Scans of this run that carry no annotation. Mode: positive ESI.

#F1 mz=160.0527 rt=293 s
strong (>30%): 130.0391 160.0526
medium (5-30%): 56.9290 92.9884 111.9982 115.0263 117.0266 132.0548 142.0412 143.0466

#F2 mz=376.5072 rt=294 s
strong (>30%): 130.9750 223.0318 255.2172
medium (5-30%): 120.0537 129.0750 148.9893 167.0011 256.2199 312.2440 374.3174

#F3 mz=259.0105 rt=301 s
strong (>30%): 130.9749 148.9879
medium (5-30%): 98.9445 107.0201 112.9605 120.0519 136.0513 167.0033 184.9707
weak (<5%): 217.0622

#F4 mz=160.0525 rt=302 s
strong (>30%): 130.0389 160.0519
medium (5-30%): 92.9883 111.9972 115.0250 117.0298 131.0433 132.0547 143.0481
weak (<5%): 148.9872

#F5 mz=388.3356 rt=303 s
strong (>30%): 269.2341
medium (5-30%): 130.9737 148.9886 166.0307 167.0003 270.2346 280.2502 326.2549 388.3332
weak (<5%): 176.9875

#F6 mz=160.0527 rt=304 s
strong (>30%): 130.0384 160.0524
medium (5-30%): 92.9878 115.0264 117.0291 118.0352 120.0303 132.0540 143.0489 144.0507

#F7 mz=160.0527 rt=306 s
strong (>30%): 130.0386
medium (5-30%): 83.9828 92.9886 115.0259 117.0301 120.0274 132.0541 143.0468 158.0375 160.0510

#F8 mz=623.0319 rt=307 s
strong (>30%): 477.9851 540.0031 558.0151 623.0319
medium (5-30%): 331.9434 393.9638 413.9700 415.9649 455.9824 475.9904

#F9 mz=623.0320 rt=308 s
strong (>30%): 477.9848 540.0037 558.0153 623.0305
medium (5-30%): 331.9438 393.9636 413.9696 415.9653 455.9824 475.9897

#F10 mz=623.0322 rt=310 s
strong (>30%): 477.9854 540.0037 558.0151 623.0313
medium (5-30%): 331.9434 393.9641 413.9700 415.9665 455.9819 475.9898

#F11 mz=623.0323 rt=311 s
strong (>30%): 477.9853 540.0040 558.0158 623.0313
medium (5-30%): 331.9440 393.9639 413.9696 415.9666 455.9824 475.9880

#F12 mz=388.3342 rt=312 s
strong (>30%): 132.0765 283.2505
medium (5-30%): 114.0623 133.0788 136.0519 148.9890 284.2542 388.3342
weak (<5%): 130.9742 150.0921

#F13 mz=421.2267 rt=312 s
strong (>30%): 130.9759 146.9577 148.9873 221.0382 321.1316 419.1760 421.2277
medium (5-30%): 167.0006 203.0269 211.1261

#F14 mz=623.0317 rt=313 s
strong (>30%): 477.9852 540.0042 558.0146 623.0312
medium (5-30%): 331.9432 393.9634 413.9701 415.9658 455.9819 475.9906

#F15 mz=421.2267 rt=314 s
strong (>30%): 130.9761 146.9579 148.9879 321.1341 419.1779 421.2270
medium (5-30%): 166.9986 221.0378 322.1360 419.2682

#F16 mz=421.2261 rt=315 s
strong (>30%): 130.9764 146.9559 148.9896 166.9996 421.2246
medium (5-30%): 112.9633 116.9580 149.9883 221.0376 321.1316

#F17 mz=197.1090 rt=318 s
strong (>30%): 70.0301 98.0289 124.0846 154.0503 197.1095
medium (5-30%): 72.0462 141.1124 153.0405 169.1111 195.0938

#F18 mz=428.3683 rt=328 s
strong (>30%): 309.2669
medium (5-30%): 310.2714 428.3653
weak (<5%): 120.0536 121.0730 123.0887 205.0206 324.3125

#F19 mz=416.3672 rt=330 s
strong (>30%): 297.2665
medium (5-30%): 283.2502 284.2534 298.2700 416.3664
weak (<5%): 299.2731

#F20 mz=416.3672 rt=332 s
strong (>30%): 283.2500 297.2669
medium (5-30%): 284.2548 298.2700 416.3651
weak (<5%): 285.2548 299.2744

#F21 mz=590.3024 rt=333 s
strong (>30%): 311.2834 312.2865
weak (<5%): 244.0668 313.2920 510.3432 511.3402 547.2815

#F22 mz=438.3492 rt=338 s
strong (>30%): 132.0761 395.1578 438.3484
medium (5-30%): 133.0792 396.1627 435.3108 436.3148
weak (<5%): 211.1257 229.1371 414.1674

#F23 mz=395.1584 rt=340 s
strong (>30%): 395.1562
weak (<5%): 297.2630

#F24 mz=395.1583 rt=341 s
strong (>30%): 395.1570
medium (5-30%): 145.0771

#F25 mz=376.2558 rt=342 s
strong (>30%): 119.0577 145.0769 159.0940
medium (5-30%): 86.0282 117.0410 131.0594 146.0789 157.0775 185.1123 376.2542

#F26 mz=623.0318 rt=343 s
strong (>30%): 477.9856 540.0043 558.0145 623.0313
medium (5-30%): 393.9635 413.9698 415.9658 455.9819 475.9886 541.0052

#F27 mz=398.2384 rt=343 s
strong (>30%): 398.2382
medium (5-30%): 283.2490
weak (<5%): 297.2762 396.2202

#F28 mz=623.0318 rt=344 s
strong (>30%): 477.9850 540.0042 558.0150 623.0314
medium (5-30%): 331.9442 393.9633 413.9715 415.9649 455.9819 475.9899

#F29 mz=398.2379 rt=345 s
strong (>30%): 398.2369
medium (5-30%): 283.2493
weak (<5%): 97.0698 297.2689

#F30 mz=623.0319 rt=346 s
strong (>30%): 477.9856 540.0040 558.0140 623.0313
medium (5-30%): 331.9435 393.9631 413.9707 415.9664 455.9831 475.9900

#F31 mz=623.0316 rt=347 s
strong (>30%): 477.9844 540.0034 558.0150 623.0319
medium (5-30%): 331.9437 393.9639 413.9696 415.9655 455.9839 475.9900

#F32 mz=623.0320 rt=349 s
strong (>30%): 477.9848 540.0040 558.0156 623.0319
medium (5-30%): 331.9440 393.9638 413.9704 415.9669 455.9832 475.9879

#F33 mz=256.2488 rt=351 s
strong (>30%): 256.2484
medium (5-30%): 88.0435 102.0616
weak (<5%): 74.0281 83.0543 144.1162 148.9849 155.0391 158.1319 200.1805

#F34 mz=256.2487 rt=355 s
strong (>30%): 256.2480
medium (5-30%): 88.0432 102.0613 116.0793
weak (<5%): 95.0544 97.0694 121.0731 130.0962 169.0640 172.1500

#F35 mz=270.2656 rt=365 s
strong (>30%): 270.2646
medium (5-30%): 88.0434 102.0625
weak (<5%): 116.0780

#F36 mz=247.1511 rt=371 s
strong (>30%): 124.0596
medium (5-30%): 98.0315 107.0307 120.0525 148.0617 149.0671 154.0510 165.0901
weak (<5%): 103.0237 163.0758

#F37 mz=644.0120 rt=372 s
strong (>30%): 283.2497 641.4066 642.4120
medium (5-30%): 255.2152 284.2527 311.2822 312.2833 640.5862 641.5865 644.0197

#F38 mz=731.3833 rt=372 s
strong (>30%): 731.3831
medium (5-30%): 520.3024 644.0039 714.3813
weak (<5%): 194.9834 211.0605 675.3203 676.3159 715.3741 729.3435

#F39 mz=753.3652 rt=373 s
strong (>30%): 753.3657
weak (<5%): 437.1895 558.2819 750.3943 751.4603

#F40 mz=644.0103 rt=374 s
strong (>30%): 283.2507 641.4064 642.4142
medium (5-30%): 255.2181 256.2227 284.2548 311.2831 640.5861 641.5978
weak (<5%): 644.0079

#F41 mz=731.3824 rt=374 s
strong (>30%): 731.3838
medium (5-30%): 194.9836 520.2975 714.3785 715.3821
weak (<5%): 211.0571 511.1958 644.0115 675.3159 716.3880

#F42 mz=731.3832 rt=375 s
strong (>30%): 731.3859
medium (5-30%): 194.9859 520.2891 521.3037 644.0161 675.3146 714.3768
weak (<5%): 715.3739

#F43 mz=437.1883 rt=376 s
strong (>30%): 437.1878
medium (5-30%): 84.0493 183.1293 211.1264 229.1387 326.1943

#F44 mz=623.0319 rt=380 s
strong (>30%): 477.9864 540.0041 558.0156 623.0325
medium (5-30%): 331.9437 393.9633 413.9707 415.9652 455.9821 475.9883

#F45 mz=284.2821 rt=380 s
strong (>30%): 284.2819
medium (5-30%): 88.0434 102.0616
weak (<5%): 80.9136 114.0633

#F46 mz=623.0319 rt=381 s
strong (>30%): 477.9853 540.0038 558.0150 623.0326
medium (5-30%): 331.9439 393.9636 413.9720 415.9664 455.9829 475.9889

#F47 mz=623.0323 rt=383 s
strong (>30%): 477.9843 540.0046 558.0151 623.0312
medium (5-30%): 331.9438 393.9642 413.9709 415.9655 455.9836 475.9883

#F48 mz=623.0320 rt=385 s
strong (>30%): 477.9850 540.0041 558.0145 623.0320
medium (5-30%): 331.9434 393.9633 413.9711 415.9672 455.9816 475.9905

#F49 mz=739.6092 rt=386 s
strong (>30%): 381.2892 382.2922
medium (5-30%): 115.0075 383.2955 385.2270 644.0099
weak (<5%): 323.1657

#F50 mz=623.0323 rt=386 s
strong (>30%): 477.9849 540.0035 558.0150 623.0323
medium (5-30%): 331.9427 393.9640 413.9701 415.9653 455.9831 475.9897

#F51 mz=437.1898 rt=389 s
strong (>30%): 437.1877
medium (5-30%): 70.0306 183.1285 211.1276 229.1386 299.2491 301.0964 303.1068

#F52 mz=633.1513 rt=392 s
strong (>30%): 633.1490
medium (5-30%): 357.0597
weak (<5%): 224.0477 299.0468 355.0555 356.0573

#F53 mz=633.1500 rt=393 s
strong (>30%): 633.1498
medium (5-30%): 357.0603
weak (<5%): 223.0493 225.0385 284.9969 299.0438 355.0616 356.0604 358.0564 373.0866

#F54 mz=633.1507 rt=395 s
strong (>30%): 633.1495
medium (5-30%): 357.0590
weak (<5%): 223.0444 224.0453 225.0264 268.9805 285.9948 299.0495 355.0617 356.0594

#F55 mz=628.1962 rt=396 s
strong (>30%): 223.0463 284.9959 299.0511 355.0613 356.0613
medium (5-30%): 225.0252 281.0345 283.2498 357.0566 359.0206

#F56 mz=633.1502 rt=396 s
strong (>30%): 633.1501
medium (5-30%): 223.0441 357.0582
weak (<5%): 225.0326 284.9973 285.9996 299.0499 301.0478 356.0567 361.0218

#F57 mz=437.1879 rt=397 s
strong (>30%): 437.1867
medium (5-30%): 183.1277 184.8672 229.1420 303.1071 326.2071

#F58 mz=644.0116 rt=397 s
strong (>30%): 283.2504 311.2819 642.4223
medium (5-30%): 255.2184 256.2179 284.2521 312.2852 640.5858 641.5860
weak (<5%): 641.3441

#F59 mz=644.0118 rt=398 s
strong (>30%): 255.2171 283.2506 284.2522 311.2823 642.4241
medium (5-30%): 256.2241 312.2905 640.5894 641.5952
weak (<5%): 438.1896

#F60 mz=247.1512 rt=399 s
strong (>30%): 124.0599
medium (5-30%): 107.0312 120.0537 121.0564 125.0615 148.0621 154.0506 165.0901
weak (<5%): 70.0296 189.0911

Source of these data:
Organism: Staphylococcus sp.
Instrument: impact HD
Medium: TSB
Extract: SPE HLB, 100% MeOH elution
Material: culture extract of skin isolate
Setting: human skin isolate
Data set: Human Skin Microbiome Isolates
